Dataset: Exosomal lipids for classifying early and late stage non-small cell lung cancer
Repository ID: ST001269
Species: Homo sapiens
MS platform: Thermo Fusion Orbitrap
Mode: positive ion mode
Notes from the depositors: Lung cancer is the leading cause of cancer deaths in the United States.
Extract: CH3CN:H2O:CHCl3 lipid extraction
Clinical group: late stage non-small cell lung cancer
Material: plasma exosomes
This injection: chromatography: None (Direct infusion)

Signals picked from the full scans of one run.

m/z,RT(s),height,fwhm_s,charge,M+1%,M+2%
311.222,170,7.2e4,54,-,-,-
302.269,170,7.1e4,86,-,-,-
207.138,170,7.0e4,54,-,-,-
386.238,170,6.5e4,108,-,-,-
710.702,170,6.5e4,70,-,-,-
317.209,170,6.5e4,43,-,-,-
291.136,170,6.4e4,97,-,-,-
211.133,170,6.3e4,38,-,-,-
200.201,170,6.3e4,140,-,-,-
219.138,170,6.1e4,54,-,-,-
609.389,170,6.1e4,113,-,-,-
258.170,170,6.0e4,70,-,-,-
207.102,170,5.9e4,38,-,-,-
569.454,170,5.9e4,32,-,-,-
181.122,170,5.8e4,86,-,-,-
299.314,170,5.6e4,43,-,-,-
562.343,170,5.5e4,81,-,-,-
295.227,170,5.5e4,70,-,-,-
220.182,170,5.2e4,27,-,-,-
433.331,170,4.7e4,54,-,-,-
193.122,176,2.3e6,48,1,12,-
221.154,176,1.4e6,48,1,14,-
529.462,176,6.0e5,54,1,35,-
209.117,176,5.7e5,38,-,-,-
848.770,176,4.7e5,86,-,-,-
249.185,176,4.7e5,48,1,16,-
564.359,176,3.9e5,118,-,-,-
255.159,176,3.1e5,48,-,-,-
371.228,176,2.7e5,118,-,-,-
239.128,176,2.5e5,54,-,-,-
516.302,176,2.4e5,118,1,23,-
225.112,176,2.3e5,48,-,-,-
277.216,176,2.3e5,48,-,-,-
594.161,176,2.2e5,75,1,33,-
548.504,176,2.2e5,27,1,36,-
217.159,176,2.1e5,54,-,-,-
283.190,176,2.0e5,54,-,-,-
299.185,176,2.0e5,32,-,-,-
271.154,176,2.0e5,43,-,-,-
272.258,176,1.8e5,81,-,-,-
269.138,176,1.7e5,32,-,-,-
161.096,176,1.7e5,48,-,-,-
349.178,176,1.6e5,102,-,-,-
237.148,176,1.5e5,48,-,-,-
207.174,176,1.5e5,70,-,-,-
578.514,176,1.5e5,65,1,41,-
191.107,176,1.4e5,54,-,-,-
241.143,176,1.4e5,54,-,-,-
251.164,176,1.4e5,48,-,-,-
265.180,176,1.3e5,48,-,-,-
648.380,176,1.3e5,118,-,-,-
253.180,176,1.3e5,48,-,-,-
267.159,176,1.3e5,48,-,-,-
473.399,176,1.2e5,38,-,-,-
333.204,176,1.2e5,54,-,-,-
1218.397,176,1.2e5,27,-,-,-
285.170,176,1.1e5,48,-,-,-
281.175,176,1.1e5,48,-,-,-
253.143,176,1.0e5,38,-,-,-
295.190,176,9.7e4,54,-,-,-
233.154,176,9.7e4,75,-,-,-
313.201,176,9.7e4,59,-,-,-
281.211,176,9.4e4,54,-,-,-
300.290,176,9.3e4,86,-,-,-
327.217,176,9.2e4,32,-,-,-
415.254,176,8.7e4,113,-,-,-
309.206,176,8.6e4,48,-,-,-
257.138,176,8.2e4,48,-,-,-
583.470,176,8.1e4,54,-,-,-
599.444,176,8.0e4,70,-,-,-
279.195,176,7.6e4,48,-,-,-
197.117,176,7.6e4,59,-,-,-
564.499,176,7.3e4,65,-,-,-
325.201,176,7.2e4,59,-,-,-
247.169,176,7.1e4,22,-,-,-
263.164,176,6.8e4,54,-,-,-
359.256,176,6.6e4,48,-,-,-
255.123,176,6.6e4,22,-,-,-
309.242,176,6.4e4,48,-,-,-
299.162,176,5.7e4,38,-,-,-
189.164,176,5.6e4,43,-,-,-
1218.477,176,5.5e4,27,-,-,-
177.091,176,5.5e4,65,-,-,-
199.133,176,5.0e4,97,-,-,-
585.428,176,4.9e4,59,-,-,-
223.169,176,4.5e4,22,-,-,-
219.174,181,2.8e6,54,1,16,-
211.096,181,8.5e4,54,-,-,-
227.128,181,8.1e4,54,-,-,-
203.143,181,8.0e4,75,-,-,-
437.186,181,6.3e4,97,-,-,-
203.081,198,9.7e4,18,-,-,-
202.078,204,5.5e5,23,1,18,-
200.062,204,1.2e3,23,-,-,-
779.449,204,6.3e2,41,-,-,-
203.085,210,1.3e5,29,-,-,-
205.088,210,7.3e2,59,-,-,-
1217.893,210,7.3e2,35,-,-,-
461.242,210,3.8e2,41,-,-,-
1170.594,210,3.2e2,35,-,-,-
